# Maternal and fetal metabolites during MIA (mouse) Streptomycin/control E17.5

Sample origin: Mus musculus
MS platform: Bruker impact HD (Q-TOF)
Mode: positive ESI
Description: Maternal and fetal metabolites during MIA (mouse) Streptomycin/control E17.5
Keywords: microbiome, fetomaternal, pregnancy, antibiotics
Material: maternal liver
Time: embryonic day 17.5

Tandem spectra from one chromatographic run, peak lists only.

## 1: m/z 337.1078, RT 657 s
|M/Z|Intensity|
|:---|:---|
|163.8982|50|
|173.0142|55|
|185.9254|60|
|188.9441|48|
|194.8721|41|
|204.8934|36|
|207.9940|43|
|219.1663|65|
|230.0519|50|
|233.2187|53|
|242.8534|48|
|256.8878|43|
|280.9283|67|
|282.9044|74|
|308.8968|58|
|314.9073|96|
|320.9697|34|
|337.1071|999|

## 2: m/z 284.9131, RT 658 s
|M/Z|Intensity|
|:---|:---|
|97.0981|444|
|109.0937|611|
|118.9774|629|
|120.0804|351|
|138.9791|426|
|139.9857|500|
|210.9445|388|
|212.8608|481|
|213.8869|444|
|228.8947|999|
|231.8701|481|
|233.8990|388|
|247.2433|463|
|256.8842|481|
|261.8944|648|
|279.8964|444|
|280.9044|555|
|283.2644|500|

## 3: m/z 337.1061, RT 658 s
|M/Z|Intensity|
|:---|:---|
|140.0704|999|
|158.9953|571|
|210.8839|485|
|228.8905|371|
|247.9224|543|
|254.9596|685|
|272.9286|657|
|290.8837|571|
|294.8702|913|
|294.9050|857|
|298.6964|342|
|306.8643|599|
|311.9738|457|
|313.8519|543|
|335.2186|685|

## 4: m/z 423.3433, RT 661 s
|M/Z|Intensity|
|:---|:---|
|93.0717|136|
|117.9568|124|
|129.1011|106|
|160.0269|109|
|225.9778|113|
|232.9088|106|
|279.1777|102|
|322.2276|87|
|331.1933|106|
|358.7577|98|
|359.2099|128|
|380.2892|102|
|381.3007|106|
|389.9424|87|
|406.0155|109|
|421.1569|90|
|421.2234|90|
|423.3480|999|

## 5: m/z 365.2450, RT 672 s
|M/Z|Intensity|
|:---|:---|
|80.9481|141|
|149.0225|315|
|168.9809|128|
|184.8939|128|
|200.9155|114|
|208.9068|141|
|209.0800|123|
|210.8178|164|
|277.0652|228|
|306.8502|114|
|307.8538|114|
|314.8798|210|
|337.1471|137|
|342.6583|114|
|342.8716|137|
|347.0909|119|
|348.2018|128|
|365.2415|999|

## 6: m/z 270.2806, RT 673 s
|M/Z|Intensity|
|:---|:---|
|82.9432|74|
|119.0702|76|
|137.0420|59|
|172.1028|79|
|184.0885|76|
|186.9417|57|
|194.9948|52|
|203.8811|118|
|249.1449|62|
|270.2776|999|

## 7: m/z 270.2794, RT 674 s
|M/Z|Intensity|
|:---|:---|
|119.0882|43|
|139.1505|43|
|155.1353|56|
|164.0084|47|
|177.1481|75|
|231.0347|41|
|249.8935|43|
|270.2810|999|

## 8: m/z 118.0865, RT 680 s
|M/Z|Intensity|
|:---|:---|
|94.9331|57|
|118.0864|999|

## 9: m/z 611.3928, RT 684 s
|M/Z|Intensity|
|:---|:---|
|87.0419|74|
|102.0959|40|
|184.8928|49|
|203.1279|49|
|223.0714|40|
|229.1399|32|
|265.2715|30|
|268.8135|34|
|272.1483|39|
|284.7654|39|
|310.3047|39|
|316.2059|33|
|357.0674|33|
|376.2021|43|
|608.3738|30|
|608.9125|85|
|609.4177|112|
|611.3923|999|

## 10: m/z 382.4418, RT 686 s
|M/Z|Intensity|
|:---|:---|
|97.0981|57|
|128.1123|59|
|132.9779|51|
|141.0697|59|
|151.1564|95|
|184.8905|62|
|217.0495|49|
|241.0422|70|
|292.8910|43|
|294.8362|70|
|314.3473|111|
|316.9185|92|
|321.3030|57|
|333.8424|32|
|338.8403|67|
|343.8072|38|
|361.0969|49|
|382.4399|999|

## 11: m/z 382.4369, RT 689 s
|M/Z|Intensity|
|:---|:---|
|117.9626|60|
|156.1192|77|
|164.0588|109|
|165.0870|89|
|206.0035|57|
|215.0626|95|
|227.1799|57|
|252.9839|69|
|293.8788|66|
|338.3100|55|
|338.3467|166|
|342.8327|60|
|361.8187|69|
|362.7168|75|
|363.3109|60|
|377.2304|132|
|380.2713|98|
|382.4391|999|

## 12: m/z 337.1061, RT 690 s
|M/Z|Intensity|
|:---|:---|
|80.9484|41|
|147.1209|94|
|215.8882|46|
|222.8865|67|
|237.9006|62|
|264.9503|41|
|294.9016|41|
|298.2545|67|
|298.3087|334|
|298.6808|29|
|299.3189|62|
|319.3425|55|
|324.8873|46|
|335.1746|60|
|335.2102|50|
|335.2900|50|
|337.1035|999|

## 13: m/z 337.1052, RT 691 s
|M/Z|Intensity|
|:---|:---|
|120.0168|105|
|162.9052|51|
|193.8840|51|
|221.8762|51|
|231.8795|68|
|256.2677|96|
|264.9025|91|
|268.9395|54|
|292.8724|96|
|298.3104|787|
|299.3200|161|
|302.3627|51|
|303.3059|45|
|315.2064|76|
|326.1408|82|
|334.8221|51|
|335.1786|54|
|337.1058|999|

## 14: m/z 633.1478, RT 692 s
|M/Z|Intensity|
|:---|:---|
|87.0457|149|
|190.9978|90|
|223.0658|68|
|224.0739|112|
|225.0455|94|
|229.1478|145|
|267.0021|90|
|268.0061|75|
|300.0652|112|
|320.2143|68|
|355.0766|90|
|356.0716|68|
|357.0711|143|
|364.8798|68|
|372.1048|75|
|373.1069|171|
|631.4046|75|
|633.1517|999|

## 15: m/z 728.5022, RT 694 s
|M/Z|Intensity|
|:---|:---|
|87.0434|17|
|175.1266|25|
|215.1470|15|
|233.1790|29|
|371.2337|18|
|414.2549|18|
|489.0498|18|
|505.3288|16|
|545.3653|22|
|626.8782|15|
|720.6033|28|
|725.4888|31|
|725.5638|23|
|725.8380|19|
|726.0197|72|
|726.5125|72|
|726.6767|18|
|728.4992|999|

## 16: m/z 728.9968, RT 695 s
|M/Z|Intensity|
|:---|:---|
|81.0296|58|
|99.0825|38|
|117.0939|55|
|157.0974|34|
|184.0733|41|
|184.8976|39|
|255.1606|32|
|302.2123|27|
|511.0094|27|
|525.4147|26|
|651.0609|30|
|663.0165|32|
|718.0053|41|
|725.9363|33|
|726.0201|213|
|726.5291|68|
|727.4885|83|
|729.0020|999|

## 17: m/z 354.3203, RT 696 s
|M/Z|Intensity|
|:---|:---|
|75.0259|61|
|79.0224|75|
|101.0405|63|
|116.0481|59|
|117.0726|80|
|131.0943|70|
|175.1344|82|
|189.1401|77|
|245.2310|59|
|256.2116|63|
|285.2709|61|
|312.9893|63|
|313.2919|161|
|331.3012|716|
|349.2977|61|
|352.3100|68|
|352.3578|56|
|354.3189|999|

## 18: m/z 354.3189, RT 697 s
|M/Z|Intensity|
|:---|:---|
|77.0039|174|
|85.0985|87|
|95.0178|123|
|113.0783|135|
|117.0786|148|
|147.0845|105|
|149.0960|135|
|245.2325|87|
|251.2862|95|
|313.2982|100|
|314.2990|194|
|331.2533|171|
|331.3051|997|
|331.4019|82|
|332.3098|153|
|349.3183|79|
|352.3487|97|
|354.3192|999|

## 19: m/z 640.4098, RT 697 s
|M/Z|Intensity|
|:---|:---|
|87.0405|94|
|88.0476|33|
|101.0690|34|
|115.9688|38|
|117.0966|46|
|172.9953|38|
|175.1281|36|
|203.1304|49|
|213.1135|34|
|236.0193|38|
|305.8709|45|
|390.2851|33|
|613.7180|41|
|627.0777|34|
|637.2615|37|
|637.9258|131|
|638.4261|89|
|640.4099|999|

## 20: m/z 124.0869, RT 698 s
|M/Z|Intensity|
|:---|:---|
|115.9623|75|
|116.9702|120|
|124.0888|999|

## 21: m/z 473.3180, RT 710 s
|M/Z|Intensity|
|:---|:---|
|80.9490|66|
|147.1101|43|
|174.0376|45|
|182.2114|41|
|191.9050|43|
|240.1177|43|
|249.0680|370|
|269.0543|45|
|305.1282|420|
|306.1143|63|
|361.1931|999|
|362.1980|236|
|417.2562|453|
|418.2581|145|
|430.8131|48|
|452.0810|51|
|471.3310|147|
|473.3210|810|

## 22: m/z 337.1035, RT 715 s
|M/Z|Intensity|
|:---|:---|
|109.1032|148|
|117.9504|103|
|171.0483|94|
|198.1880|85|
|225.8925|107|
|230.8649|112|
|259.1044|170|
|271.0935|85|
|285.8977|72|
|300.8081|76|
|303.3158|103|
|313.9470|67|
|317.1835|116|
|319.2798|107|
|322.2772|85|
|322.7425|85|
|326.1529|99|
|337.1072|999|

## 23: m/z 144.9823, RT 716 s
|M/Z|Intensity|
|:---|:---|
|99.0433|107|
|121.9670|999|
|123.9683|89|
|131.9614|89|
|144.9856|830|

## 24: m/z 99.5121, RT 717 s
|M/Z|Intensity|
|:---|:---|
|88.0017|121|
|97.0111|648|
|99.5115|999|

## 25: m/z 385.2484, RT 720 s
|M/Z|Intensity|
|:---|:---|
|95.0118|104|
|157.0866|73|
|161.0018|66|
|162.9901|90|
|209.8761|111|
|239.8975|66|
|273.1146|90|
|283.1486|66|
|283.2852|100|
|288.9909|90|
|302.8299|93|
|316.7802|76|
|338.3375|135|
|339.3499|104|
|354.7874|90|
|356.8179|93|
|383.2789|442|
|385.2528|999|

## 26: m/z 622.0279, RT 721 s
|M/Z|Intensity|
|:---|:---|
|125.9956|55|
|164.1153|32|
|203.1065|36|
|246.9232|42|
|284.8145|35|
|289.9453|57|
|349.9581|36|
|391.9782|33|
|393.9744|41|
|413.9925|39|
|475.9926|40|
|477.9900|51|
|540.0045|34|
|618.4064|49|
|618.8979|80|
|619.2616|34|
|619.3701|108|
|622.0297|999|

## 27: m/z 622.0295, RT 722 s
|M/Z|Intensity|
|:---|:---|
|245.9390|66|
|247.9345|41|
|252.9231|34|
|274.9288|29|
|289.9472|36|
|330.0197|28|
|333.9516|37|
|351.9500|44|
|393.9688|34|
|477.9960|63|
|494.0075|37|
|540.0097|208|
|558.0008|35|
|618.4115|106|
|618.9218|32|
|619.3623|91|
|620.3519|33|
|622.0304|999|

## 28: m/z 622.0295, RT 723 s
|M/Z|Intensity|
|:---|:---|
|87.0467|46|
|245.9366|31|
|269.9393|29|
|287.9530|57|
|292.9185|38|
|311.9594|31|
|331.9522|44|
|351.9650|35|
|393.9674|48|
|413.9774|64|
|478.0013|37|
|540.0079|147|
|618.4141|83|
|618.9205|42|
|619.3738|104|
|619.4124|52|
|620.3603|36|
|622.0308|999|

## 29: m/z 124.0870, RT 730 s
|M/Z|Intensity|
|:---|:---|
|113.5126|57|
|124.0867|999|

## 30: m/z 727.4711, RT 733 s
|M/Z|Intensity|
|:---|:---|
|87.0437|83|
|203.1286|17|
|229.1477|21|
|675.4857|18|
|685.4366|350|
|686.4380|156|
|687.4354|37|
|704.4684|40|
|704.9730|24|
|705.4676|22|
|705.5057|21|
|724.1586|18|
|724.9944|130|
|725.4957|88|
|727.4745|999|

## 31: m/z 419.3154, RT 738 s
|M/Z|Intensity|
|:---|:---|
|80.9478|251|
|85.0991|365|
|86.0948|100|
|127.1260|119|
|127.1436|351|
|128.1534|141|
|149.0242|999|
|167.0311|164|
|174.9900|114|
|184.0481|119|
|249.8756|119|
|263.8848|164|
|300.8156|100|
|382.7680|96|
|389.7108|96|
|403.2117|96|
|417.2972|137|
|417.4109|96|

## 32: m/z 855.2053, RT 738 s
|M/Z|Intensity|
|:---|:---|
|224.0678|92|
|225.0456|110|
|286.0147|144|
|299.0597|185|
|355.0704|263|
|356.0746|185|
|357.0644|92|
|359.0318|142|
|360.0294|137|
|372.1021|135|
|430.0901|122|
|441.2992|248|
|445.1304|122|
|446.1186|101|
|851.5540|164|
|852.5408|92|
|853.5847|158|
|855.2055|999|

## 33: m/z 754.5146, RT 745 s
|M/Z|Intensity|
|:---|:---|
|87.0446|240|
|203.1307|142|
|299.1483|119|
|336.1324|95|
|371.2443|121|
|441.2832|108|
|533.3318|151|
|575.6341|93|
|704.9909|136|
|710.4830|233|
|717.4705|88|
|733.4863|242|
|733.9908|259|
|734.4940|214|
|734.9984|93|
|751.5404|136|
|754.5245|999|

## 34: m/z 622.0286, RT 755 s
|M/Z|Intensity|
|:---|:---|
|87.0432|42|
|247.9307|28|
|289.9400|34|
|393.9723|40|
|395.9686|26|
|413.9864|35|
|435.9830|24|
|455.9852|22|
|477.9931|29|
|479.4095|21|
|539.9514|30|
|540.0022|49|
|558.0233|27|
|559.9547|22|
|618.9116|29|
|619.3671|198|
|620.3666|51|
|622.0310|999|

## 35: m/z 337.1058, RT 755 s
|M/Z|Intensity|
|:---|:---|
|151.0878|109|
|167.9233|92|
|169.9635|92|
|177.1614|130|
|184.8863|85|
|195.0168|78|
|209.1602|109|
|226.2068|68|
|244.8447|68|
|251.1430|75|
|289.8849|61|
|294.9031|181|
|295.9176|82|
|310.0685|78|
|324.9150|75|
|335.1724|89|
|335.2186|85|
|337.1071|999|

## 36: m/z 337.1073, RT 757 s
|M/Z|Intensity|
|:---|:---|
|80.9459|256|
|121.0653|99|
|130.0465|120|
|174.0732|91|
|184.8785|91|
|212.8830|91|
|226.2161|120|
|233.9056|99|
|236.9008|111|
|247.2418|99|
|269.2721|99|
|278.9761|95|
|290.8906|103|
|300.8063|99|
|314.9840|140|
|321.3091|95|
|335.2612|157|
|337.1071|999|

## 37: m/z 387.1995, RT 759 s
|M/Z|Intensity|
|:---|:---|
|80.9440|99|
|184.8896|132|
|193.0420|91|
|210.9058|77|
|218.9151|124|
|222.9779|157|
|240.8595|121|
|246.0083|106|
|322.2149|88|
|322.3418|102|
|327.9494|91|
|328.8149|84|
|341.1977|84|
|344.7659|121|
|345.8066|73|
|385.0726|91|
|385.2577|337|
|387.1975|999|

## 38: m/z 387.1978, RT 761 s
|M/Z|Intensity|
|:---|:---|
|80.9498|323|
|139.1453|184|
|165.9229|200|
|184.8886|269|
|194.9821|231|
|217.0866|177|
|284.8186|184|
|319.1102|184|
|340.0122|177|
|340.3705|207|
|341.1925|384|
|344.9077|207|
|346.2949|192|
|363.7842|177|
|381.7885|184|
|385.2244|192|
|385.2540|999|
|385.2908|346|

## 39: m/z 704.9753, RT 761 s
|M/Z|Intensity|
|:---|:---|
|145.0897|41|
|146.1193|45|
|184.0679|41|
|185.0750|50|
|235.1471|43|
|255.1451|39|
|301.7081|38|
|453.1166|43|
|573.3095|41|
|631.4243|47|
|639.8349|46|
|661.4406|42|
|681.4836|53|
|681.9799|90|
|702.0007|340|
|702.4954|234|
|702.9896|111|
|704.9706|999|

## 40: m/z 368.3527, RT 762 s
|M/Z|Intensity|
|:---|:---|
|80.9486|312|
|82.9441|287|
|101.0589|375|
|137.0249|387|
|203.0684|312|
|223.0909|362|
|265.1421|275|
|269.1406|300|
|277.9272|337|
|279.0591|437|
|284.3150|625|
|284.8112|387|
|298.3123|275|
|307.8827|275|
|324.8062|387|
|326.3422|999|
|350.3492|412|
|366.1494|337|

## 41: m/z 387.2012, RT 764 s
|M/Z|Intensity|
|:---|:---|
|95.0873|67|
|124.0775|103|
|205.0027|61|
|205.1165|77|
|217.0827|64|
|256.0839|77|
|300.8285|55|
|321.3261|71|
|341.1915|67|
|342.7746|61|
|354.3643|109|
|357.7941|84|
|373.0815|80|
|381.8202|55|
|385.1797|125|
|385.2589|389|
|385.2827|283|
|387.2010|999|

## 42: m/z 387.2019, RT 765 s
|M/Z|Intensity|
|:---|:---|
|80.9505|62|
|82.9431|80|
|162.9925|68|
|187.0585|74|
|188.1608|56|
|205.0452|59|
|221.0933|86|
|233.2305|80|
|248.0617|71|
|268.8875|59|
|282.8138|62|
|285.1709|53|
|382.3128|80|
|384.9513|56|
|385.2569|474|
|385.2909|130|
|385.3891|65|
|387.1997|999|

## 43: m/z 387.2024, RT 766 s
|M/Z|Intensity|
|:---|:---|
|80.9460|90|
|119.9755|113|
|149.1297|90|
|172.0940|59|
|183.9643|56|
|208.9111|59|
|209.0360|68|
|216.9181|59|
|217.0491|85|
|282.8332|76|
|323.9546|65|
|338.1955|96|
|341.1926|116|
|344.9319|62|
|385.2162|121|
|385.2598|319|
|385.2971|268|
|387.2026|999|

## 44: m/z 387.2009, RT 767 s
|M/Z|Intensity|
|:---|:---|
|80.9480|264|
|154.8891|78|
|157.1167|116|
|180.9635|70|
|195.1019|67|
|198.1878|139|
|254.1132|113|
|303.8358|75|
|339.3422|125|
|341.1837|113|
|343.2086|105|
|372.2287|78|
|380.8216|73|
|385.1474|102|
|385.2353|218|
|385.2555|325|
|385.2927|221|
|387.1990|999|

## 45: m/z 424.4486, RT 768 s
|M/Z|Intensity|
|:---|:---|
|99.1159|22|
|150.0819|30|
|170.9761|19|
|171.1411|25|
|176.9404|30|
|200.2051|58|
|207.1732|19|
|229.2171|20|
|251.0495|20|
|256.8222|33|
|270.8697|19|
|284.8098|26|
|287.1255|24|
|354.3363|23|
|365.1566|26|
|382.9813|22|
|386.4594|25|
|424.4514|999|

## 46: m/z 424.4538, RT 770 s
|M/Z|Intensity|
|:---|:---|
|112.0344|17|
|154.0856|21|
|173.1754|18|
|200.2049|40|
|255.0838|20|
|256.8933|26|
|258.8864|21|
|269.0235|26|
|274.8812|18|
|284.8139|25|
|326.8593|18|
|360.0769|18|
|384.9396|18|
|389.7651|21|
|390.1990|18|
|395.3221|20|
|403.3316|19|
|424.4523|999|

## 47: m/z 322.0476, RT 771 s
|M/Z|Intensity|
|:---|:---|
|87.0463|90|
|186.0106|196|
|192.1136|87|
|201.0202|90|
|237.8812|107|
|252.8826|100|
|260.0128|146|
|276.0003|90|
|278.0280|140|
|279.8958|97|
|285.1626|103|
|290.8820|93|
|307.2287|90|
|308.0284|170|
|309.0400|117|
|320.1425|90|
|320.2313|103|
|322.0519|999|

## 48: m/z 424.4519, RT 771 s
|M/Z|Intensity|
|:---|:---|
|87.0349|40|
|115.0344|41|
|139.9587|45|
|185.0648|62|
|186.0180|59|
|189.9412|48|
|200.2091|155|
|206.8948|41|
|227.0711|41|
|259.2877|45|
|280.7070|71|
|300.8431|41|
|308.8436|50|
|361.8336|43|
|362.7788|43|
|402.2253|43|
|422.4367|41|
|424.4534|999|

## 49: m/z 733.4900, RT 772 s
|M/Z|Intensity|
|:---|:---|
|87.0468|23|
|99.0771|46|
|175.1316|31|
|184.0770|24|
|206.1397|22|
|215.0173|25|
|264.1848|31|
|352.8216|23|
|353.2345|25|
|364.2451|23|
|429.2801|25|
|710.4999|58|
|710.9996|37|
|730.1913|22|
|730.4786|24|
|731.0087|91|
|731.5221|87|
|733.4948|999|

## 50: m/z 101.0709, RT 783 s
|M/Z|Intensity|
|:---|:---|
|74.9362|56|
|101.0717|999|

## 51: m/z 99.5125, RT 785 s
|M/Z|Intensity|
|:---|:---|
|78.9964|571|
|88.0069|363|
|97.0075|999|
|98.0073|882|

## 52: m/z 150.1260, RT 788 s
|M/Z|Intensity|
|:---|:---|
|82.9400|70|
|132.1014|73|
|135.1047|49|
|138.9798|70|
|150.1240|999|

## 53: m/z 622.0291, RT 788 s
|M/Z|Intensity|
|:---|:---|
|168.0675|28|
|185.9508|39|
|212.9133|46|
|274.9333|33|
|316.9467|28|
|375.9356|31|
|414.7717|28|
|430.2252|33|
|475.9962|31|
|517.3262|29|
|557.1804|30|
|558.0159|56|
|619.3884|93|
|619.5179|34|
|620.2511|30|
|620.3687|121|
|620.5090|34|
|622.0286|999|

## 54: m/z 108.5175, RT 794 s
|M/Z|Intensity|
|:---|:---|
|87.0064|191|
|97.0084|382|
|98.0113|999|
|106.0166|216|

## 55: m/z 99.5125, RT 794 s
|M/Z|Intensity|
|:---|:---|
|74.9326|92|
|78.9986|157|
|87.9650|79|
|88.0059|449|
|89.9465|116|
|97.0088|999|
|98.0083|324|

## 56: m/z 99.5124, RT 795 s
|M/Z|Intensity|
|:---|:---|
|78.9989|67|
|84.9946|87|
|88.0042|282|
|92.9499|60|
|97.0090|999|
|98.0070|227|

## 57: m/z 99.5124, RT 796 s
|M/Z|Intensity|
|:---|:---|
|74.9379|107|
|78.9982|58|
|84.9455|47|
|88.0037|318|
|89.0034|105|
|91.0071|64|
|94.9402|83|
|97.0106|999|
|98.0073|720|

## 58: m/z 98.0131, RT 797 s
|M/Z|Intensity|
|:---|:---|
|88.0043|999|
|98.0143|566|

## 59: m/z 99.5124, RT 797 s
|M/Z|Intensity|
|:---|:---|
|87.0043|69|
|88.0031|310|
|97.0095|999|
|98.0066|48|

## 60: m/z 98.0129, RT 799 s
|M/Z|Intensity|
|:---|:---|
|74.9355|159|
|86.9953|187|
|98.0102|999|

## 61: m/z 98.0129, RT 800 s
|M/Z|Intensity|
|:---|:---|
|74.9374|157|
|79.0164|140|
|86.9871|174|
|87.0036|230|
|88.0024|999|
|96.0104|95|
|98.0113|443|

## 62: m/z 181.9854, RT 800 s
|M/Z|Intensity|
|:---|:---|
|112.9433|138|
|113.9599|105|
|114.9820|100|
|116.0012|105|
|120.0465|100|
|125.9641|162|
|131.9745|86|
|132.9552|95|
|140.9556|357|
|141.9589|224|
|147.0327|162|
|156.9801|243|
|158.9729|514|
|159.9665|999|
|161.9695|133|
|177.0563|152|
|178.9948|128|
|179.9903|100|

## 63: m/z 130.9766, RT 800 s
|M/Z|Intensity|
|:---|:---|
|88.9529|599|
|92.9467|221|
|97.0084|263|
|106.0142|389|
|106.9354|347|
|111.0189|694|
|111.0866|358|
|112.0187|999|
|116.9709|526|
|119.0044|284|
|122.9676|168|

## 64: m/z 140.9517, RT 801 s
|M/Z|Intensity|
|:---|:---|
|74.9389|75|
|85.9458|48|
|95.9732|75|
|102.9557|78|
|108.9596|89|
|113.9655|203|
|114.9736|39|
|116.9708|119|
|118.9492|81|
|119.9492|72|
|120.9514|122|
|126.9717|337|
|127.9753|51|
|128.9616|143|
|131.9758|98|
|133.9747|48|
|135.9559|54|
|140.9517|999|

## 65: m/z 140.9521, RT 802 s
|M/Z|Intensity|
|:---|:---|
|88.9529|91|
|93.9562|80|
|96.9732|175|
|97.9495|99|
|108.9651|129|
|113.9671|140|
|114.9601|110|
|115.9627|84|
|116.9707|247|
|117.9777|292|
|118.9675|140|
|119.9523|156|
|126.9625|213|
|127.9706|129|
|129.9667|91|
|131.9497|84|
|133.9746|103|
|140.9510|999|

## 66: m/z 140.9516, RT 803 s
|M/Z|Intensity|
|:---|:---|
|96.9714|88|
|97.9696|213|
|98.8942|75|
|103.9522|117|
|105.0282|125|
|113.9515|113|
|115.9624|84|
|116.9716|209|
|118.9667|188|
|121.0247|113|
|124.9640|71|
|126.9733|309|
|127.9391|79|
|131.9806|92|
|132.9596|105|
|136.9533|67|
|138.0413|125|
|140.9499|999|

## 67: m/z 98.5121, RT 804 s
|M/Z|Intensity|
|:---|:---|
|77.9974|180|
|87.0040|999|
|87.0279|165|
|87.9969|160|
|88.0249|278|
|96.0103|705|
|97.0105|566|

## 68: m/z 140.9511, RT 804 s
|M/Z|Intensity|
|:---|:---|
|96.9708|312|
|102.9553|125|
|103.1246|139|
|108.9593|274|
|111.9683|115|
|112.0288|331|
|113.0351|135|
|113.9654|264|
|114.0363|130|
|115.9777|178|
|117.9773|221|
|118.9816|67|
|122.9792|149|
|126.9709|303|
|131.9781|120|
|133.9776|154|
|140.9503|999|

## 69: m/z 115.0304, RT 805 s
|M/Z|Intensity|
|:---|:---|
|74.9369|473|
|90.9480|999|
|91.9630|394|
|92.9473|512|
|93.0167|526|
|95.0168|316|
|97.9904|237|
|103.0138|289|
|108.9575|316|

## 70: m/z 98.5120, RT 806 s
|M/Z|Intensity|
|:---|:---|
|78.9963|115|
|86.0050|78|
|87.0049|631|
|88.0237|106|
|90.9470|98|
|95.0287|98|
|96.0087|999|

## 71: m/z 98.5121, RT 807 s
|M/Z|Intensity|
|:---|:---|
|76.0228|121|
|77.9966|82|
|87.0043|960|
|87.9958|103|
|88.0233|195|
|90.9461|64|
|96.0093|999|

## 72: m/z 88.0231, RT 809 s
|M/Z|Intensity|
|:---|:---|
|86.0077|999|

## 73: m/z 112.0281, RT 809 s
|M/Z|Intensity|
|:---|:---|
|84.0144|87|
|88.0044|85|
|88.0227|73|
|90.0158|22|
|90.9520|18|
|93.0204|279|
|97.0096|256|
|97.0286|106|
|98.0063|81|
|98.0275|18|
|99.0173|104|
|100.0118|39|
|101.0116|50|
|106.0156|206|
|107.0140|40|
|109.0189|122|
|110.0129|41|
|112.0287|999|

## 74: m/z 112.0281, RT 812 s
|M/Z|Intensity|
|:---|:---|
|79.0189|29|
|88.0227|136|
|89.0037|34|
|90.9465|38|
|93.0198|347|
|97.0105|194|
|97.0264|109|
|98.0070|139|
|99.0207|281|
|100.0133|70|
|100.0369|33|
|100.1145|32|
|106.0137|86|
|107.0143|127|
|109.0186|150|
|109.0359|44|
|110.0168|47|
|112.0285|999|
